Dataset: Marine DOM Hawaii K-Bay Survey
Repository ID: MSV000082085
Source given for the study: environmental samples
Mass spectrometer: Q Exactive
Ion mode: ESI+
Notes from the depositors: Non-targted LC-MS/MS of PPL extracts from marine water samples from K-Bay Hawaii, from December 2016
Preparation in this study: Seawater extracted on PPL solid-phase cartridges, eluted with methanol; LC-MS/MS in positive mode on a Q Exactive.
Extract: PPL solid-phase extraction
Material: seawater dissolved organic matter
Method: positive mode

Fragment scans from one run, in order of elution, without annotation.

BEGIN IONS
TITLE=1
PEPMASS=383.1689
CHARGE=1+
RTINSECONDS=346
243.1371 43
257.1530 50
285.1483 45
301.1429 45
303.1586 80
319.1531 52
321.1328 54
321.1698 50
331.1538 71
347.1491 46
349.1275 72
349.1653 100
367.1341 55
367.1795 55
END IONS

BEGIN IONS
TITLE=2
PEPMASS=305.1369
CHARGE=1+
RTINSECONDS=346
109.0648 12
145.1013 17
157.1011 15
159.1168 12
171.1168 15
213.1275 13
241.1222 14
259.1316 17
259.1689 13
261.1244 20
287.1273 20
287.1632 21
288.1263 13
305.1363 100
END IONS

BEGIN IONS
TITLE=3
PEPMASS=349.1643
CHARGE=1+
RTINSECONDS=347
119.0857 15
145.1014 14
215.1077 14
229.1229 17
243.1384 20
285.1484 26
287.1630 15
303.1582 23
313.1426 18
331.1535 32
332.1518 20
333.1320 17
333.1700 15
349.1634 100
END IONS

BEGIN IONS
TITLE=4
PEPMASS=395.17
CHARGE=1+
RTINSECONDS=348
271.1331 47
297.1478 41
313.1434 40
315.1586 67
331.1536 59
333.1322 40
333.1697 48
343.1540 48
359.1484 55
361.1272 40
361.1652 100
377.1594 47
379.1330 52
379.1793 55
END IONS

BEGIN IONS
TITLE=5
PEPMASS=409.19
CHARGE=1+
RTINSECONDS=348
283.1318 26
301.1423 31
327.1588 30
329.1376 48
329.1748 34
345.1703 31
347.1487 39
357.1703 31
373.1652 25
375.1402 59
375.1854 36
391.1770 35
393.1498 52
409.1840 100
END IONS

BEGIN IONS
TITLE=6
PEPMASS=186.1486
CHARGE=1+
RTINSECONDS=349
91.0542 26
93.0699 27
95.0855 83
96.0888 8
109.1012 88
110.1044 10
119.0855 56
120.0888 8
134.0963 15
136.1121 10
137.0960 100
138.0993 14
154.1226 34
186.1488 99
END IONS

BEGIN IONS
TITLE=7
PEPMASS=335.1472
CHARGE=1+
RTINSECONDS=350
157.1013 16
183.1167 14
229.1213 18
243.1379 19
257.1272 21
271.1329 23
289.1427 22
299.1274 16
303.1341 17
317.1383 32
317.1747 19
318.1733 16
319.1540 14
335.1467 100
END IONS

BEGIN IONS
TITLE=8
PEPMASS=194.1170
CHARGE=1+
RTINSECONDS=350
93.0700 3
107.0491 4
107.0855 6
121.1008 4
135.0440 56
135.0802 5
135.1167 4
136.0477 6
149.0236 6
149.0965 6
152.0704 2
177.0903 3
177.1275 3
194.1175 100
END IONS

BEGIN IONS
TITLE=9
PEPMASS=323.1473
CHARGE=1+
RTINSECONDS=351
107.0856 20
119.0855 20
157.1009 21
171.1167 19
217.1233 25
259.1325 37
261.1482 19
277.1437 25
287.1273 22
289.1069 23
305.1376 29
305.1737 24
307.1541 28
323.1471 100
END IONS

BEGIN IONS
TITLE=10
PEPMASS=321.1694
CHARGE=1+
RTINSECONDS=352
145.1011 19
157.1013 22
159.1176 17
173.0961 19
173.1323 18
243.1374 18
257.1544 27
275.1312 21
275.1593 21
285.1486 20
303.1223 19
303.1591 33
304.1568 25
321.1685 100
END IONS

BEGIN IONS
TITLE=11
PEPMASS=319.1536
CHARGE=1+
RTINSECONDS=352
95.0492 12
157.1014 13
171.1163 16
192.1256 13
213.1274 13
231.1382 13
243.1588 25
255.1378 20
267.1588 13
273.1479 21
301.1433 28
301.1791 12
302.1402 13
319.1530 100
END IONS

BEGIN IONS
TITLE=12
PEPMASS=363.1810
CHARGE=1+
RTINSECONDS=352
109.0646 16
145.1012 16
157.1011 17
271.1322 17
299.1273 16
299.1638 20
301.1427 18
317.1749 14
327.1592 17
345.1329 17
345.1703 40
346.1692 21
347.1490 21
363.1793 100
END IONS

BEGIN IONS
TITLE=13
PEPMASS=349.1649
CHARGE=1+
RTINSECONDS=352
157.1015 18
173.0957 13
243.1381 20
257.1534 16
271.1327 13
285.1485 20
287.1636 14
303.1583 23
313.1430 12
331.1540 30
331.1906 12
332.1540 17
333.1706 16
349.1631 100
END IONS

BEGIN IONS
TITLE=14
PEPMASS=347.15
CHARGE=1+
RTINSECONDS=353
119.0855 11
157.1015 14
171.1167 12
241.1218 10
243.1592 10
255.1384 13
283.1325 11
283.1685 11
301.1429 13
311.1641 10
329.1380 18
329.1745 15
330.1722 10
347.1472 100
END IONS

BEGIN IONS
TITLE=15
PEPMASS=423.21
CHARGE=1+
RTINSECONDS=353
89.0597 42
105.0699 26
173.0963 25
185.1326 25
297.1478 31
299.1635 30
315.1593 29
325.1431 28
343.1543 42
361.1649 36
371.1467 29
389.1570 53
407.1690 43
423.2043 100
END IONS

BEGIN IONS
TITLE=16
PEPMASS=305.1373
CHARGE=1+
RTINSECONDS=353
93.0699 11
95.0854 10
109.0647 11
145.1016 12
157.1014 12
171.1168 12
185.1324 11
245.1173 10
259.1323 13
259.1700 13
287.1275 20
287.1636 17
288.1627 12
305.1361 100
END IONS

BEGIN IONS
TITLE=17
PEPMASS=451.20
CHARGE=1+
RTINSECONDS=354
89.0597 79
109.0647 42
123.0803 30
133.0858 46
135.0802 28
161.0963 29
353.1751 28
371.1456 35
371.1883 42
399.1829 36
417.1532 42
417.1929 40
447.3456 39
451.1953 100
END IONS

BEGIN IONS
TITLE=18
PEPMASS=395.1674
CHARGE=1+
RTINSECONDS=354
171.1170 31
243.1378 32
297.1472 35
313.1425 35
315.1582 59
331.1532 44
333.1695 52
343.1535 55
359.1487 43
361.1266 37
361.1648 89
377.1583 48
379.1752 66
395.1667 100
END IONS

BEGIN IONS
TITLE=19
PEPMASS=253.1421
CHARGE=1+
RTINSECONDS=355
93.0698 15
97.0648 24
109.0649 15
121.1012 14
123.0800 16
147.1169 18
175.1118 19
189.1277 18
193.1225 23
207.1379 60
217.1219 38
235.1325 71
236.1367 15
253.1421 100
END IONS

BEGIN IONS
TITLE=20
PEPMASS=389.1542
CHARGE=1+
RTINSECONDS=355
109.0647 9
114.0913 8
119.0855 6
123.0805 6
135.0806 6
157.1013 6
189.0907 7
325.1429 7
337.1632 7
371.1459 9
371.1878 9
372.1462 7
372.1825 9
389.1570 100
END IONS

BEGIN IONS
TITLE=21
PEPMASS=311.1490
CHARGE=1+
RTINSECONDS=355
107.0859 52
121.1011 70
159.1168 48
217.1217 46
219.1384 44
231.1381 62
233.1171 47
247.1323 65
249.1480 45
259.1331 58
277.1429 84
293.1378 75
295.1533 87
311.1462 100
END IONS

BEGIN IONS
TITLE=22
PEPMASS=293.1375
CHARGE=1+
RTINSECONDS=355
101.0598 17
119.0855 18
121.1011 17
145.1011 17
159.1169 25
166.1228 19
187.1124 18
215.1071 15
229.1229 25
247.1322 26
248.1296 17
275.1276 28
276.1601 18
293.1364 100
END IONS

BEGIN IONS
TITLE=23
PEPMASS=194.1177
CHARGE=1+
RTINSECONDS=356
93.0699 3
95.0854 2
107.0490 4
107.0854 4
121.1012 4
135.0439 58
135.0802 4
135.1165 4
136.0475 6
149.0598 2
149.0961 5
177.0907 3
177.1271 2
194.1174 100
END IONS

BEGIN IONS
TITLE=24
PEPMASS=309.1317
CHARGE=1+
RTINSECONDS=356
97.0647 32
107.0855 29
119.0856 28
203.1064 35
217.1225 31
245.1168 40
247.1337 33
263.1269 30
275.1262 30
291.1227 35
291.1589 42
292.1565 34
293.1375 65
309.1301 100
END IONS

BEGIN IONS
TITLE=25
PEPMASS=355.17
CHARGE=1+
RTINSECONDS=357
107.0854 46
109.0648 45
237.1060 100
275.1299 47
275.1586 42
279.1202 45
293.1377 58
303.1582 51
319.1526 57
321.1325 83
321.1690 86
337.1614 87
338.1660 41
339.1435 62
END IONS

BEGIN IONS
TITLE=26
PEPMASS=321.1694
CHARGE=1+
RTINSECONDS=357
107.0854 15
133.1009 16
159.1173 17
171.1167 17
201.1283 15
229.1225 18
257.1533 27
275.1639 19
276.1614 18
285.1487 19
303.1225 17
303.1584 35
304.1569 25
321.1685 100
END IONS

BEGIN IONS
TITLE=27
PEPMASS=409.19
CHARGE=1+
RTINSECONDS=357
145.1012 54
255.1378 49
301.1429 50
329.1373 60
329.1750 75
331.1533 48
345.1699 49
347.1495 85
357.1711 52
373.1640 67
375.1405 100
375.1847 73
391.1760 51
393.1488 88
END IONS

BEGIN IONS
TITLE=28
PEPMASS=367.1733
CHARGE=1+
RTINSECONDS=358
157.1011 24
243.1382 26
285.1482 26
287.1637 30
303.1581 29
305.1738 27
315.1584 28
331.1536 29
333.1323 44
333.1696 42
350.1640 24
351.1433 47
351.1813 31
367.1724 100
END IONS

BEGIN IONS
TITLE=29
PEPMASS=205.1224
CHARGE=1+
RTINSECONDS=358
105.0699 3
119.0853 4
131.0854 5
135.1167 3
145.1009 8
147.0807 5
159.0802 4
159.1171 10
163.0752 2
163.1113 5
177.1277 3
187.1118 10
188.1047 4
205.1222 100
END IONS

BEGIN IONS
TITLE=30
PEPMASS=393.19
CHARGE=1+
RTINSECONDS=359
109.0648 18
173.0952 19
313.1442 26
315.1591 19
329.1375 24
329.1749 21
331.1532 38
357.1698 17
359.1445 33
375.1355 19
375.1840 21
376.1832 27
377.1580 43
393.1893 100
END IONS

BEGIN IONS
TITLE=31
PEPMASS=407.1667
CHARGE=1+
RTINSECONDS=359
81.0701 15
109.0649 15
131.0857 15
157.1011 16
297.1472 16
315.1583 16
327.1589 18
343.1543 16
345.1684 15
361.1625 16
373.1652 26
389.1563 34
391.1782 21
407.1666 100
END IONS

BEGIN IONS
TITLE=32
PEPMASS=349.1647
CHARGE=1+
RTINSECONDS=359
159.1170 14
197.1327 15
243.1376 18
257.1537 20
285.1480 35
287.1633 15
303.1590 26
313.1424 16
331.1535 33
332.1502 14
332.1890 14
333.1326 15
333.1698 19
349.1633 100
END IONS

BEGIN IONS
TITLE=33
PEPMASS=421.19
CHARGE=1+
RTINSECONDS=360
81.0701 15
107.0856 15
119.0857 16
237.1274 16
297.1483 15
341.1758 16
357.1708 18
359.1483 21
385.1651 18
387.1424 15
387.1838 20
403.1772 25
405.1533 15
421.1854 100
END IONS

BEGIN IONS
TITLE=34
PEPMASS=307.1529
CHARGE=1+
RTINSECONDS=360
105.0698 17
119.0856 17
133.1012 15
145.1012 20
159.1172 14
161.0958 15
173.0963 14
187.1122 15
240.1962 18
243.1384 23
261.1468 21
289.1430 29
290.1422 19
307.1521 100
END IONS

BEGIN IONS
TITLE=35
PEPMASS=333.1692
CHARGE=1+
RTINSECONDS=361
119.0858 20
135.0803 18
145.1012 17
157.1012 17
159.0799 18
199.1117 18
241.1224 17
269.1531 23
287.1641 23
288.1606 23
315.1209 16
315.1583 31
316.1568 24
333.1685 100
END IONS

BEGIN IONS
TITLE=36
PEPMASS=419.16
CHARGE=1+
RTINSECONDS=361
95.0492 11
95.0856 10
107.0856 9
109.0649 10
119.0856 10
135.0803 10
145.1011 9
159.1172 10
173.0958 10
385.1639 10
401.1523 15
401.1972 11
402.1950 10
419.1625 100
END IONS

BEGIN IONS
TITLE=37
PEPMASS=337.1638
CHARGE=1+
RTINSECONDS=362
159.1171 23
171.1164 22
213.1275 24
231.1377 26
245.1538 27
257.1526 25
273.1484 30
301.1428 25
303.1585 30
315.1164 49
319.1535 44
321.1329 32
321.1698 31
337.1624 100
END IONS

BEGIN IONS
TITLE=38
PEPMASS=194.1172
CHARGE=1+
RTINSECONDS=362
93.0700 3
107.0491 5
107.0855 3
121.0645 2
121.1010 3
135.0440 54
135.0803 4
135.1168 4
136.0473 6
149.0962 4
159.1169 2
177.0897 2
177.1270 2
194.1175 100
END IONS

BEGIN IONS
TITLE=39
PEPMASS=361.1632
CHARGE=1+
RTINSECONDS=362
145.1012 49
215.1068 49
243.1382 51
257.1531 73
299.1271 62
299.1638 93
301.1425 71
317.1379 52
317.1743 63
327.1591 83
345.1324 67
345.1707 100
346.1685 88
347.1496 92
END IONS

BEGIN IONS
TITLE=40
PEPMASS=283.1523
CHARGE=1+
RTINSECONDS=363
107.0856 43
119.0857 45
121.1012 58
123.0806 42
133.1010 59
135.0801 44
145.1010 43
205.1221 52
219.1376 85
223.1312 47
247.1325 53
251.1260 46
265.1419 75
283.1525 100
END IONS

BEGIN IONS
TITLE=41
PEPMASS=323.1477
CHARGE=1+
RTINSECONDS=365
133.1011 23
145.1006 21
159.1174 23
171.1170 24
217.1222 21
231.1383 22
259.1333 27
261.1482 21
277.1414 20
289.1428 26
305.1374 40
305.1732 28
307.1534 31
323.1467 100
END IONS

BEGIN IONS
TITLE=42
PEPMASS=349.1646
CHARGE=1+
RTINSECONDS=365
157.1012 18
159.1167 16
197.1327 16
243.1379 18
257.1536 20
285.1480 28
303.1589 25
313.1425 20
315.1586 17
331.1539 36
332.1520 17
333.1328 15
333.1699 23
349.1630 100
END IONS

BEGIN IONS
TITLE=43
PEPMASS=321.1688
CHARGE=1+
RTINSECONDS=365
119.0856 15
133.1014 15
145.1010 14
157.1017 18
171.1173 15
229.1221 16
257.1542 21
275.1289 16
275.1619 20
285.1483 22
303.1218 14
303.1583 34
304.1566 18
321.1681 100
END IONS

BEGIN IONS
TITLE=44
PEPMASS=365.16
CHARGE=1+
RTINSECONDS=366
171.1170 27
199.1125 22
257.1535 23
285.1477 24
301.1429 33
303.1581 39
319.1537 24
329.1381 26
331.1537 41
343.1125 59
347.1488 41
348.1852 30
349.1649 57
365.1571 100
END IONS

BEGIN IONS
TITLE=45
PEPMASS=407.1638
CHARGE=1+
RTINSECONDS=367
145.1013 14
216.1749 28
255.1382 17
297.1479 13
327.1587 19
343.1534 20
343.1913 13
345.1688 20
373.1670 17
389.1545 26
389.2038 15
390.2247 27
391.1770 19
407.1670 100
END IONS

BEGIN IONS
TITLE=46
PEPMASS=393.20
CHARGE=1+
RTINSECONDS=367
157.1012 44
159.0807 52
285.1478 49
311.1637 45
313.1422 63
313.1785 49
329.1749 49
331.1535 82
347.1487 51
359.1463 67
359.1880 54
375.1372 60
376.1822 53
377.1578 100
END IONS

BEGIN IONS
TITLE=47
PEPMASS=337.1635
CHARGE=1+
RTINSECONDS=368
101.0597 21
231.1373 24
245.1537 21
273.1481 31
275.1292 19
278.8831 41
291.1584 24
301.1426 23
303.1583 26
306.2424 20
315.1166 30
319.1537 34
321.1694 29
337.1624 100
END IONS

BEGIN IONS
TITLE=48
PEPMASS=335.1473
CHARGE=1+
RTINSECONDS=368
119.0856 18
157.1012 17
159.1167 17
197.1325 16
229.1221 15
243.1377 18
271.1329 20
271.1678 16
289.1430 17
299.1630 18
317.1375 26
317.1743 21
319.1522 17
335.1466 100
END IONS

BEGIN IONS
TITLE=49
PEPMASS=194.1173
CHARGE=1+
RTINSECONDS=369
93.0699 3
95.0854 2
107.0490 5
107.0856 5
121.0648 2
121.1010 4
135.0439 63
135.0802 4
135.1169 5
136.0472 5
149.0959 4
177.0908 3
177.1272 3
194.1174 100
END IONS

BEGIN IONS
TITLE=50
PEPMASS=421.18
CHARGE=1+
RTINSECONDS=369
107.0854 17
121.1013 17
311.1629 17
339.1584 20
341.1755 21
357.1694 25
359.1856 19
369.1681 17
385.1639 17
387.1427 20
387.1805 19
403.1752 31
405.1533 19
421.1822 100
END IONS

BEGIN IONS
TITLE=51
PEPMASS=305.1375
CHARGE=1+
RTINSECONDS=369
131.0855 10
157.1012 10
159.1171 11
171.1171 11
185.1326 11
199.1113 11
217.1222 10
241.1214 11
241.1591 12
259.1321 14
287.1285 13
287.1640 16
288.1622 10
305.1357 100
END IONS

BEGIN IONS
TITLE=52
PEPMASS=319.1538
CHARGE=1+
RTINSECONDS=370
95.0854 12
107.0854 12
119.0855 13
157.1017 14
159.1169 18
171.1169 15
185.1326 14
213.1272 15
227.1427 13
255.1375 16
273.1482 22
301.1428 26
302.1420 13
319.1523 100
END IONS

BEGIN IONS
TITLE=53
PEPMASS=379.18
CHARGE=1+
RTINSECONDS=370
157.1014 67
255.1383 60
297.1470 60
299.1634 86
315.1582 88
317.1375 55
317.1744 74
343.1540 76
345.1331 62
345.1703 100
361.1640 89
362.1634 57
363.1411 65
363.1816 70
END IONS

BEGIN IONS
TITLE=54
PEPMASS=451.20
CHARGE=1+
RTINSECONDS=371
83.0493 79
107.0855 75
109.0651 100
119.0856 78
189.0909 75
281.1523 73
371.1852 79
399.1794 86
415.1752 75
417.1514 78
417.1922 88
433.1850 80
435.1636 82
447.3466 91
END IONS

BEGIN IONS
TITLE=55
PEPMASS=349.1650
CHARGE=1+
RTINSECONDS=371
119.0854 15
145.1010 15
171.1163 16
197.1323 18
222.1369 26
243.1379 17
257.1530 21
285.1482 29
303.1582 26
313.1421 16
315.1580 25
331.1540 32
333.1696 21
349.1630 100
END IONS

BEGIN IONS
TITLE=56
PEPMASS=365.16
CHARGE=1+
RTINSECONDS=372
157.1012 27
171.1167 27
257.1535 29
285.1481 35
301.1427 36
301.1790 28
303.1581 35
319.1538 35
331.1540 48
343.1123 52
347.1492 41
347.1830 32
349.1653 55
365.1571 100
END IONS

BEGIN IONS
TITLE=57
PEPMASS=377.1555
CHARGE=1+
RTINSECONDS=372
119.0856 14
129.0548 22
167.1430 21
239.1642 14
285.1482 14
313.1423 16
313.1794 15
315.1583 20
331.1540 16
343.1528 20
359.1477 22
359.1856 14
361.1656 30
377.1571 100
END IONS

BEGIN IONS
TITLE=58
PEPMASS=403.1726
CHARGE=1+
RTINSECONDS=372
95.0491 8
107.0855 8
109.0646 8
133.1013 8
135.0806 8
143.0855 8
157.1015 7
173.0960 8
305.1743 8
339.1593 9
357.1689 11
363.1412 8
385.1640 13
403.1732 100
END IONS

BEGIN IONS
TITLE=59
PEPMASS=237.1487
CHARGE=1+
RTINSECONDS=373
93.0699 18
105.0698 25
119.0858 19
121.1010 18
133.1010 19
135.0805 18
145.1012 18
149.0960 20
159.1168 22
177.0909 19
191.1070 25
192.1376 22
219.1375 34
237.1486 100
END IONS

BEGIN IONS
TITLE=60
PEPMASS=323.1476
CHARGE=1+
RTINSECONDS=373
107.0855 27
145.1012 30
161.0965 26
171.1172 27
173.1323 30
217.1231 31
231.1381 28
259.1338 29
277.1428 33
289.1431 36
305.1373 49
305.1735 36
307.1534 33
323.1469 100
END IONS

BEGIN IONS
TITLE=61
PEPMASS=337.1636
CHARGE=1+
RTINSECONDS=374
107.0856 29
119.0854 25
145.1014 24
159.1169 24
231.1385 25
255.1380 25
273.1483 35
291.1585 25
301.1428 24
303.1581 37
315.1165 26
319.1533 46
321.1696 26
337.1626 100
END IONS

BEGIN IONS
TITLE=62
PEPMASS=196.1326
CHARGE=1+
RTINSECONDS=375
93.0700 14
107.0857 15
109.0651 14
109.1015 18
123.0804 15
133.1011 15
137.0596 16
137.0960 18
151.1121 15
165.0915 14
178.1226 100
179.1071 28
179.1263 18
196.1336 94
END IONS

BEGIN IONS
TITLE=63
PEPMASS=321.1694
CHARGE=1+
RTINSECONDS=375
105.0699 13
145.1012 13
161.0956 14
173.0965 14
215.1423 13
229.1220 15
231.1378 12
257.1534 22
261.1481 15
275.1633 15
285.1483 16
303.1583 32
304.1570 17
321.1683 100
END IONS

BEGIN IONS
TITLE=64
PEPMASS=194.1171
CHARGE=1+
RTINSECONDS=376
93.0698 2
107.0492 5
107.0855 5
121.0648 2
121.1012 3
135.0440 55
135.0807 3
135.1169 5
136.0475 6
137.0961 2
149.0961 4
177.0901 3
177.1273 2
194.1175 100
END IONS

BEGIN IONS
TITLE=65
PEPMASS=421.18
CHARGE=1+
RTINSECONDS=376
119.0855 17
129.0548 16
157.1016 17
171.1164 18
297.1473 16
341.1743 22
357.1704 30
359.1855 19
385.1638 17
387.1430 16
387.1850 24
403.1748 17
405.1993 21
421.1811 100
END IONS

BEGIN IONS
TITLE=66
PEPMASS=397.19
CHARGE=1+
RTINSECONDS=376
107.0854 44
210.1853 75
273.1482 40
289.1437 41
317.1375 59
317.1743 74
335.1474 59
335.1849 51
345.1695 65
357.1679 47
363.1432 93
363.1807 100
381.1505 75
381.1991 50
END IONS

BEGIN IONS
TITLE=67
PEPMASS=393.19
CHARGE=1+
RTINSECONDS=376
95.0856 21
157.1015 21
171.1166 20
255.1387 18
269.1523 19
313.1421 23
329.1745 26
331.1534 36
359.1495 35
375.1372 24
375.1846 22
376.1827 21
377.1592 44
393.1893 100
END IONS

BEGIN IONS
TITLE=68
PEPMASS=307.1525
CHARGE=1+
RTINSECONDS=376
104.0705 20
105.0698 17
119.0856 20
133.1012 17
145.1013 19
157.1015 16
159.1162 16
173.0961 19
240.1959 31
243.1380 21
261.1479 22
289.1429 26
289.1790 18
307.1521 100
END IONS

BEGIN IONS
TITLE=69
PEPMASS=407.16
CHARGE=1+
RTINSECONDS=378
93.0699 19
105.0697 21
109.0647 19
119.0855 19
121.1008 22
281.1524 21
327.1583 28
343.1591 25
343.1916 25
345.1696 24
373.1647 30
389.1552 34
391.1788 38
407.1595 100
END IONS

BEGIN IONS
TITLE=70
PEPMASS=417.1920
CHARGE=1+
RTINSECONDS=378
83.0493 11
93.0697 10
95.0486 10
107.0855 11
109.0651 14
121.1013 11
145.1010 12
151.0758 12
195.1169 11
353.1743 12
372.8046 11
377.1576 13
399.1776 19
417.1897 100
END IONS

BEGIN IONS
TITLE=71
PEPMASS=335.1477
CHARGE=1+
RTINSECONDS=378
133.1013 17
145.1013 18
159.1168 17
171.1172 17
243.1379 17
257.1523 18
271.1342 20
271.1678 18
289.1434 24
317.1377 27
317.1745 34
318.1736 21
319.1538 20
335.1466 100
END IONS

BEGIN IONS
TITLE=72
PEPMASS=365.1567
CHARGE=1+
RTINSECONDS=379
107.0858 29
255.1372 27
257.1529 28
285.1482 36
301.1425 43
303.1584 50
319.1535 32
329.1373 27
331.1537 56
343.1121 34
347.1490 47
347.1800 34
349.1647 64
365.1567 100
END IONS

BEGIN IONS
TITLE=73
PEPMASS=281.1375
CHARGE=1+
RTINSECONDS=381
101.0597 52
107.0857 66
147.1171 37
149.0959 44
161.0960 35
175.1121 41
208.1312 33
217.1216 47
219.1378 39
235.1325 46
247.1329 36
263.1273 38
265.1425 52
281.1373 100
END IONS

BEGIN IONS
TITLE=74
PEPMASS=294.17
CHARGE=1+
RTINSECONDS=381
107.0853 8
119.0857 7
123.0806 7
161.0960 7
171.1175 7
175.1121 9
189.1275 8
217.1229 10
231.1379 17
235.1331 7
249.1492 7
259.1323 10
277.1432 19
294.1672 100
END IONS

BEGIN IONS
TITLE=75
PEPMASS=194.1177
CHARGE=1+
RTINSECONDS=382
93.0699 4
107.0492 6
107.0857 4
119.0857 2
121.1012 3
135.0440 55
135.0805 4
135.1168 6
136.0475 6
137.0599 2
149.0965 2
177.0907 2
177.1269 3
194.1175 100
END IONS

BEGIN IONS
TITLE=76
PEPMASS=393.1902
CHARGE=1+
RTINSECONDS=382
133.1010 22
145.1010 27
159.1170 20
285.1482 23
313.1430 27
315.1581 20
329.1747 28
331.1534 34
359.1490 34
375.1425 21
375.1825 24
376.1798 20
377.1588 51
393.1887 100
END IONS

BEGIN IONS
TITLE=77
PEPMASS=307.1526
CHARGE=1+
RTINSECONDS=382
101.0598 16
133.1010 14
151.0754 14
157.1014 16
159.1169 15
187.1117 15
219.1381 15
229.1231 14
243.1378 25
261.1477 18
271.1325 15
289.1434 33
289.1793 21
307.1520 100
END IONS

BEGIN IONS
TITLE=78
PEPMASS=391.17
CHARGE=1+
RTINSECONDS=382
114.0913 17
149.0234 100
150.0268 8
167.0337 9
185.1324 4
299.1630 5
327.1579 8
329.1740 5
331.1531 4
345.1695 4
357.1713 5
373.1634 8
374.1628 4
391.1729 32
END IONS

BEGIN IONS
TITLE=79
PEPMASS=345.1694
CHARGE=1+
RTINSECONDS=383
109.0648 8
119.0857 8
133.1011 9
159.1173 7
171.1170 8
173.0962 7
251.1647 7
297.1327 8
299.1637 16
300.1610 8
305.1365 12
327.1586 14
328.1573 9
345.1685 100
END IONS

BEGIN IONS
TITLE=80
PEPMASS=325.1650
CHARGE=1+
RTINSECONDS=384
93.0699 36
133.1015 47
145.1008 37
147.0807 35
173.1327 42
261.1485 35
263.1279 38
289.1457 45
291.1281 50
291.1588 48
307.1538 62
309.1323 52
309.1685 45
325.1619 100
END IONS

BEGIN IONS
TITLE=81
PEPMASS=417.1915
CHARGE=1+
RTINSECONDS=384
93.0698 11
95.0492 10
95.0855 13
107.0856 14
131.0857 11
133.1012 11
135.0808 11
137.0962 10
139.0751 11
157.1011 11
163.0752 10
353.1746 12
399.1767 12
417.1946 100
END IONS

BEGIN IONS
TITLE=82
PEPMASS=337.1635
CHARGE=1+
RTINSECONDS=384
107.0857 20
133.1014 19
145.1017 18
159.1176 18
273.1486 35
291.1584 25
301.1429 18
303.1586 26
315.1169 18
319.1534 34
320.0502 34
321.1327 19
321.1691 32
337.1624 100
END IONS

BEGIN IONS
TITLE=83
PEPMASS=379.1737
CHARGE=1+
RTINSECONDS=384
157.1004 13
159.1168 13
255.1381 11
299.1641 17
315.1583 19
317.1378 11
317.1748 13
333.1686 14
343.1540 14
345.1699 20
361.1651 26
363.1425 14
363.1824 18
379.1732 100
END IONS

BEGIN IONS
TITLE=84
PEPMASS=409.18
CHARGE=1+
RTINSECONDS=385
159.1167 62
283.1681 67
329.1373 67
329.1746 100
345.1704 66
347.1472 61
347.1855 81
357.1702 76
375.1389 100
375.1838 95
391.1773 65
393.1472 78
393.1999 64
409.1753 99
END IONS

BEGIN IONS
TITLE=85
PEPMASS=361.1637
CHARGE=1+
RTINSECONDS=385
95.0855 7
109.0650 7
119.0857 10
133.1010 8
171.1165 8
199.1117 8
269.1530 8
297.1484 13
299.1622 7
315.1585 14
321.1683 7
343.1541 20
343.1905 7
361.1630 100
END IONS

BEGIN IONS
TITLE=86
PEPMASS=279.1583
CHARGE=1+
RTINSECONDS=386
109.0649 27
119.0854 32
131.0855 27
135.0805 24
147.1170 23
159.1172 27
173.0960 28
177.0907 24
215.1073 26
215.1434 33
219.1018 24
233.1540 29
261.1475 42
279.1583 100
END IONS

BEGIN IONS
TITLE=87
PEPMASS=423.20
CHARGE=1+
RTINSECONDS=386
119.0857 33
121.1012 38
171.1168 33
177.0911 34
315.1582 35
343.1538 46
343.1907 37
361.1658 39
371.1865 36
389.1552 68
389.1973 33
405.1956 40
407.1686 70
423.1984 100
END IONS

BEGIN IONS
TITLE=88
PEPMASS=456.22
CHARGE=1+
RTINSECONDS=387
81.0700 62
95.0491 61
95.0854 66
109.0650 75
121.1011 63
145.1013 66
187.1120 63
357.1690 100
375.1826 82
379.1771 63
403.1745 70
421.1850 99
447.3462 62
456.2145 65
END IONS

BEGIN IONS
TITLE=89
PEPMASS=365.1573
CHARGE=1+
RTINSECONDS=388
145.1013 31
171.1167 29
257.1533 41
285.1481 53
301.1422 35
301.1792 29
303.1584 52
313.1424 29
331.1538 67
343.1127 45
347.1488 35
347.1848 41
349.1644 79
365.1564 100
END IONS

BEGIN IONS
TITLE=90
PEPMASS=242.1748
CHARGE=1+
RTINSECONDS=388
81.0701 20
95.0855 33
119.0856 25
121.1011 20
133.1012 20
137.1324 18
161.1326 100
162.1360 17
171.1170 28
179.1431 61
189.1274 37
207.1380 32
225.1483 21
242.1736 26
END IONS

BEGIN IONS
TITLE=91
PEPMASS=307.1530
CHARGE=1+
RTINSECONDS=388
109.0647 17
119.0853 19
121.1014 16
133.1012 16
151.0754 16
161.0962 15
187.1122 19
215.1434 14
261.1483 25
271.1690 17
289.1432 21
289.1797 16
290.1424 16
307.1519 100
END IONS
